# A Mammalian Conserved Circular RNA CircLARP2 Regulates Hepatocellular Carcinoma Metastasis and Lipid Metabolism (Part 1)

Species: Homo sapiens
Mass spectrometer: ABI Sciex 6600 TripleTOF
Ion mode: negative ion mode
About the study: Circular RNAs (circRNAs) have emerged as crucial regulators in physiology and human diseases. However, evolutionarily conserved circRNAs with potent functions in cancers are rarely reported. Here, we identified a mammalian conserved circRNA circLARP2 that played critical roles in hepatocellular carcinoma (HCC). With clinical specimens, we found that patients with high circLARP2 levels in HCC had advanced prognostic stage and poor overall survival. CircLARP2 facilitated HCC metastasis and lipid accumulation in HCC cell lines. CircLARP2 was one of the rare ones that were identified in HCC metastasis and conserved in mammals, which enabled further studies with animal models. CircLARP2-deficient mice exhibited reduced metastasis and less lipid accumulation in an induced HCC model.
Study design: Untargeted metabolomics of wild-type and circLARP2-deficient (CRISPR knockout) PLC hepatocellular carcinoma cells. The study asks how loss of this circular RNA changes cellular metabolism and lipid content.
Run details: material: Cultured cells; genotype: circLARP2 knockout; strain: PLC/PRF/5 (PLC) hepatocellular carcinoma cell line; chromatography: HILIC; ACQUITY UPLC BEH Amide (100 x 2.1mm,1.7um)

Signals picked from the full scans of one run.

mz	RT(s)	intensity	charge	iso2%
311.0205	498	1.2e5	-	-
248.9738	500	8.8e5	-	-
231.9321	500	6.8e5	-	-
1087.4997	500	3.7e5	1	-
941.4944	500	2.9e5	-	-
968.5114	500	1.7e5	-	-
401.0789	500	1.3e5	-	-
874.5634	501	1.1e6	1	19
661.5311	501	7.2e5	1	-
789.5400	501	3.8e5	-	-
828.4820	502	5.6e5	1	-
810.5116	502	4.3e5	-	-
645.4524	502	1.5e5	-	-
909.5532	503	9.1e5	1	20
670.5288	503	8.3e5	1	-
706.5051	503	3.4e5	1	-
1287.7462	503	3.2e5	1	-
818.5588	503	1.2e5	-	-
806.5375	504	3.0e5	1	-
896.4705	504	2.1e5	-	-
763.5095	504	2.0e5	-	-
764.5009	505	3.3e5	-	-
1506.0692	505	1.8e5	-	-
1086.6834	505	1.4e5	-	-
719.4896	506	9.6e5	1	19
910.5070	506	8.7e5	1	20
821.5358	506	3.6e5	-	-
1504.0632	506	3.3e5	-	-
972.4771	506	3.3e5	1	-
978.4944	506	3.0e5	1	-
780.4821	506	2.3e5	-	-
752.5478	506	2.0e5	-	-
1572.0552	506	1.9e5	1	-
766.5024	506	1.6e5	-	-
900.4782	506	1.4e5	-	-
774.9133	506	1.1e5	-	-
834.4854	506	1.0e5	-	-
826.4907	506	1.0e5	-	-
904.4899	507	3.9e5	1	-
830.4954	507	2.0e5	-	-
316.9486	507	1.8e5	-	-
378.9193	507	1.7e5	-	-
1046.4835	507	1.6e5	-	-
888.5115	507	1.4e5	-	-
814.5458	507	1.3e5	-	-
288.9372	507	9.3e4	-	-
728.4515	508	2.0e5	-	-
853.5755	508	1.9e5	-	-
822.4551	508	1.5e5	-	-
813.4467	508	1.1e5	-	-
1531.0756	509	3.4e5	1	-
716.5189	509	2.2e5	-	-
913.5106	509	1.7e5	-	-
1599.0613	509	1.4e5	1	-
863.5109	510	7.3e5	1	19
1463.0863	510	5.0e5	1	67
723.5254	510	4.8e5	1	36
895.5383	510	3.1e5	1	-
760.5256	510	2.5e5	-	-
813.4922	510	1.5e5	-	-
885.4995	510	1.5e5	-	-
1422.1084	511	9.6e5	1	42
710.4795	511	6.8e5	1	-
791.5098	511	5.3e5	-	-
931.4994	511	4.2e5	1	-
867.5427	511	2.6e5	-	-
878.4766	511	1.8e5	-	-
674.4812	511	1.7e5	-	-
904.5342	511	1.6e5	-	-
1490.0987	512	6.2e5	1	37
937.5174	512	4.1e5	1	79
1558.0878	512	3.0e5	-	-
778.5629	512	2.0e5	-	-
1489.1038	514	2.9e5	-	-
796.5179	514	1.3e5	-	-
705.5578	514	1.2e5	-	-
1560.0854	514	1.2e5	-	-
1005.5067	514	1.1e5	-	-
740.5265	514	1.1e6	1	-
868.5354	514	1.0e6	-	-
765.5787	514	7.1e5	1	14
790.5061	514	5.1e5	-	-
797.5368	514	4.6e5	-	-
696.5442	514	4.4e5	1	-
706.5056	514	4.3e5	1	-
936.5231	514	3.1e5	-	-
999.4891	514	2.4e5	-	-
1426.0710	514	1.7e5	-	-
833.5600	514	1.2e5	-	-
1125.6944	515	3.6e5	1	-
900.5795	515	2.2e5	1	-
671.4685	515	1.9e5	-	-
823.5412	515	1.2e5	-	-
1530.0818	515	1.1e5	-	-
892.6033	517	9.3e5	1	17
804.5058	517	8.8e5	1	-
846.5973	517	4.4e5	1	-
872.4911	517	3.2e5	1	-
1079.6895	517	2.2e5	1	-
855.5014	517	2.0e5	1	-
816.4376	517	1.6e5	-	-
726.4868	517	1.4e5	-	-
822.4546	517	1.3e5	1	-
866.4743	517	1.3e5	-	-
884.4999	517	1.2e5	-	-
424.3811	518	1.1e6	1	-
754.4669	518	6.8e5	1	-
1227.7523	518	3.2e5	-	-
930.5059	518	1.6e5	-	-
1516.0555	518	1.5e5	1	-
1028.5123	518	1.1e5	-	-
1466.0353	518	1.0e5	-	-
1339.7395	519	1.0e6	1	25
954.5059	519	3.5e5	-	-
808.5533	519	2.8e5	1	-
1407.7271	519	1.8e5	1	-
1261.7225	519	1.7e5	1	-
1022.4934	519	1.6e5	-	-
1013.4968	519	1.3e5	-	-
960.5232	520	4.5e5	1	-
854.4976	520	3.8e5	-	-
924.6296	520	3.8e5	1	-
816.5134	520	2.3e5	-	-
791.5931	520	2.3e5	-	-
1580.0944	520	1.4e5	1	-
1019.5141	520	1.2e5	-	-
226.9662	520	1.1e5	-	-
940.5299	520	1.1e5	-	-
820.5168	521	5.3e5	-	-
995.5114	521	1.7e5	1	-
1226.7501	522	8.0e5	-	-
1084.6668	522	7.7e5	1	29
927.5257	522	6.8e5	1	-
804.4790	522	4.7e5	1	-
854.5957	522	3.6e5	1	-
748.5710	522	3.1e5	1	-
1038.6618	522	2.5e5	1	-
780.5787	522	2.3e5	1	-
806.5574	522	1.7e5	-	-
989.4960	522	1.4e5	-	-
1228.7549	522	1.1e5	-	-
1554.0812	522	9.1e4	-	-
784.5160	523	9.9e5	1	-
821.5204	523	7.4e5	1	-
732.5218	523	4.5e5	-	-
648.4991	523	3.1e5	1	-
700.5444	523	1.7e5	-	-
687.5469	523	1.4e5	-	-
1152.6551	523	1.1e5	-	-
1542.0707	523	9.8e4	1	-
796.5535	523	8.7e4	-	-
759.5682	524	1.0e6	1	12
782.5368	524	1.9e5	1	-
1492.0576	524	1.7e5	1	-
987.5419	524	1.3e5	-	-
598.5075	525	3.7e5	1	-
752.5016	525	2.9e5	1	41
846.5335	525	1.8e5	-	-
966.4945	525	1.8e5	-	-
699.5481	525	1.7e5	-	-
552.5021	525	1.6e5	-	-
935.5695	525	1.4e5	1	-
980.5214	525	1.1e5	-	-
786.4710	525	1.1e5	-	-
807.5026	525	1.0e5	-	-
918.5514	526	6.9e5	1	22
771.5212	526	6.6e5	-	-
721.5061	526	4.8e5	-	-
792.5175	526	3.8e5	1	-
540.4653	526	2.5e5	-	-
1518.0781	526	2.1e5	1	63
835.5734	526	1.6e5	-	-
1569.1048	526	1.5e5	-	-
762.9192	526	1.1e5	-	-
1568.0961	526	9.4e4	-	-
909.5540	527	1.0e6	1	20
831.5534	527	6.6e5	1	-
898.5069	527	5.4e5	1	-
876.5780	527	4.6e5	1	34
892.4895	527	3.1e5	1	-
986.5395	527	2.3e5	-	-
960.4767	527	1.8e5	-	-
880.6106	527	1.5e5	-	-
1548.0476	527	1.4e5	1	-
1587.0687	527	1.2e5	1	97
1480.0625	529	2.2e5	1	-
915.5271	529	2.2e5	-	-
1297.7676	529	1.8e5	1	-
733.5237	529	1.5e5	-	-
1021.5277	529	1.4e5	-	-
977.5424	529	1.3e5	-	-
288.9373	529	9.6e4	-	-
939.5253	530	4.8e5	1	-
860.6417	530	1.1e5	-	-
753.5356	530	1.1e5	-	-
1004.5106	530	9.4e4	-	-
953.5414	531	4.8e5	1	-
843.5439	531	3.5e5	1	-
756.5216	531	2.4e5	1	-
880.5363	531	2.0e5	-	-
823.5490	531	1.8e5	-	-
819.5417	531	1.7e5	-	-
818.5364	531	1.2e5	-	-
718.5502	531	1.0e5	-	-
1177.6871	532	9.6e5	1	18
1099.6706	532	3.2e5	1	48
1245.6744	532	2.6e5	1	-
965.5410	532	1.6e5	1	-
779.5218	532	1.5e5	-	-
1239.6548	532	1.2e5	-	-
1450.8096	533	2.5e5	1	31
1131.6791	533	1.9e5	-	-
478.4284	533	1.4e5	-	-
894.5507	534	5.6e5	1	-
780.4826	534	4.8e5	1	-
524.4701	534	3.5e5	1	-
815.5084	534	3.2e5	-	-
570.4762	534	2.0e5	-	-
401.0789	534	1.2e5	-	-
571.4790	534	1.2e5	-	-
848.4699	534	1.1e5	-	-
1506.0745	534	1.1e5	-	-
674.4809	534	9.3e4	-	-
1570.1063	534	9.2e4	-	-
311.0206	534	9.1e4	-	-
856.5360	535	1.1e6	1	-
766.5408	535	6.0e5	1	15
745.5041	535	5.1e5	-	-
706.4841	535	4.2e5	1	-
924.5233	535	3.8e5	1	-
962.5367	535	1.7e5	1	-
1544.0890	535	1.2e5	-	-
768.4824	535	1.0e5	-	-
869.5601	536	1.1e6	1	-
778.5191	536	1.3e5	-	-
956.5203	536	8.8e4	-	-
876.6135	537	1.0e6	1	21
900.5782	537	2.9e5	1	-
990.6009	537	2.8e5	1	-
784.5532	537	2.3e5	-	-
1090.6531	537	2.2e5	-	-
804.5792	537	1.5e5	-	-
918.5048	537	1.3e5	-	-
660.4654	537	1.1e5	-	-
1507.0735	537	1.1e5	-	-
1480.0499	537	1.1e5	1	-
912.5796	537	1.0e5	-	-
766.5056	537	9.8e4	-	-
937.5390	537	9.6e4	-	-
780.5188	537	9.3e4	-	-
1058.6443	538	5.5e5	1	67
1204.6478	538	4.8e5	1	24
1152.6288	538	2.2e5	1	-
719.4494	538	1.9e5	1	-
1085.6627	538	1.9e5	-	-
866.4533	538	1.8e5	1	-
618.4524	538	1.8e5	1	-
1198.6303	538	1.5e5	1	-
491.3611	538	1.2e5	-	-
1126.6305	538	1.1e5	-	-
906.5510	538	1.1e5	-	-
804.4829	539	9.8e5	1	20
872.4687	539	1.7e5	1	-
915.6022	539	1.6e5	-	-
566.4808	539	1.5e5	-	-
377.2740	539	9.9e4	-	-
1179.7416	540	8.6e5	1	32
821.6060	540	4.6e5	1	-
733.5053	540	2.8e5	1	-
858.5698	540	1.5e5	-	-
456.4076	540	1.0e5	-	-
735.5700	541	8.1e5	-	-
684.5444	541	7.4e5	1	-
820.5524	541	6.5e5	1	25
720.5224	541	4.6e5	1	-
902.5946	541	2.1e5	-	-
796.5160	541	1.4e5	-	-
1556.0933	541	9.7e4	-	-
841.5249	542	9.4e5	-	-
810.5308	542	6.0e5	1	-
772.5165	542	5.3e5	-	-
758.5372	542	5.2e5	1	-
491.3430	542	3.8e5	1	-
864.5795	542	3.7e5	1	-
680.4898	542	3.6e5	1	-
843.5276	542	3.2e5	-	-
906.6196	542	2.4e5	1	-
675.5478	542	1.7e5	-	-
812.4878	542	1.1e5	-	-
830.4964	543	8.1e5	1	21
780.5788	543	2.4e5	1	-
760.4952	543	2.3e5	-	-
904.4940	543	1.8e5	-	-
236.1057	543	1.5e5	-	-
1408.8371	543	1.2e5	-	-
1135.7140	543	9.7e4	-	-
861.5874	543	9.1e4	-	-
927.5257	544	6.7e5	1	-
550.4859	544	6.6e5	1	-
977.5420	544	3.8e5	1	-
761.5570	544	3.0e5	-	-
716.5705	544	2.6e5	1	-
645.4721	544	1.8e5	-	-
898.4870	544	1.7e5	-	-
903.4944	544	1.4e5	-	-
892.4703	544	1.4e5	-	-
986.5394	545	4.9e5	1	-
596.4917	545	4.8e5	1	-
980.5216	545	3.7e5	1	-
840.5337	545	3.6e5	-	-
1580.1030	545	2.8e5	1	-
1665.0991	545	2.5e5	1	-
1594.1112	545	2.2e5	1	-
1048.5081	545	1.7e5	-	-
1606.1081	545	1.6e5	-	-
1656.1263	546	9.2e5	1	65
794.5601	546	4.8e5	1	-
1568.0752	546	3.9e5	1	58
1273.7677	546	2.2e5	-	-
1621.1207	547	5.2e5	1	-
883.5418	547	4.9e5	-	-
1465.0813	548	4.0e5	1	-
1503.1210	548	3.9e5	1	-
1491.1154	548	2.6e5	-	-
1614.1201	548	2.4e5	-	-
1588.1220	549	7.6e5	1	38
1477.1040	549	3.6e5	-	-
293.1766	549	2.5e5	-	-
694.4848	550	6.4e5	1	-
674.5144	550	4.1e5	-	-
1511.1210	550	4.0e5	1	-
675.4821	550	2.9e5	-	-
747.9618	551	1.0e6	1	-
877.5286	551	7.5e5	1	-
764.5573	551	3.5e5	-	-
687.2181	551	3.2e5	-	-
724.4954	552	7.7e5	-	-
740.5123	552	5.2e5	-	-
912.5695	553	1.0e6	1	-
737.5396	553	8.7e5	1	-
772.5891	553	3.7e5	-	-
1529.1308	553	3.4e5	1	-
674.4788	554	7.6e5	-	-
822.5712	554	4.7e5	-	-
668.4679	554	4.5e5	-	-
659.4679	555	1.0e6	1	-
812.5275	555	7.6e5	-	-
670.4850	555	7.5e5	-	-
265.1485	555	6.1e5	-	-
765.5779	555	5.7e5	1	-
644.4690	555	4.6e5	-	-
1538.1074	556	1.1e6	1	-
1612.1510	556	1.1e6	1	46
1582.1120	556	7.4e5	1	-
1537.1030	556	6.7e5	-	-
880.4914	556	3.0e5	-	-
311.0207	556	2.2e5	-	-
974.6068	557	8.1e5	1	-
1541.0671	557	7.8e5	-	-
1521.0888	557	4.7e5	1	-
944.5673	557	4.0e5	-	-
857.5184	557	3.6e5	-	-
784.5147	557	2.6e5	-	-
1608.1254	558	4.2e5	-	-
1638.1658	558	4.1e5	1	-
1566.0815	560	8.8e5	1	93
1576.0826	560	7.8e5	1	-
734.5369	560	5.3e5	-	-
848.5854	560	4.5e5	-	-
1593.1012	561	1.0e6	-	-
722.5363	561	9.9e5	1	-
714.5581	561	8.0e5	1	-
766.5172	561	4.8e5	-	-
784.5536	561	4.0e5	-	-
1505.1330	562	7.1e5	1	-
953.5391	562	4.8e5	-	-
717.4729	563	6.3e5	-	-
1594.1018	564	1.1e6	1	-
253.2179	564	3.4e5	-	-
777.9586	565	7.2e5	-	-
1578.0862	565	3.1e5	-	-
837.5865	566	1.1e6	1	-
1643.1172	566	8.5e5	1	51
1070.6870	566	5.4e5	1	-
899.5685	566	7.6e5	1	-
746.5376	566	3.2e5	-	-
659.5151	567	6.0e5	-	-
508.4749	567	5.1e5	-	-
894.5508	568	3.6e5	-	-
217.8030	568	2.7e5	-	-
712.4952	569	7.4e5	1	-
776.1292	569	4.2e5	-	-
749.5549	569	2.6e5	-	-
1518.0797	570	6.9e5	1	-
673.4837	570	5.2e5	-	-
1602.1006	570	3.4e5	1	-
1610.1420	571	1.1e6	1	-
1492.0667	571	4.8e5	1	-
810.5889	571	4.8e5	-	-
758.5127	571	3.9e5	-	-
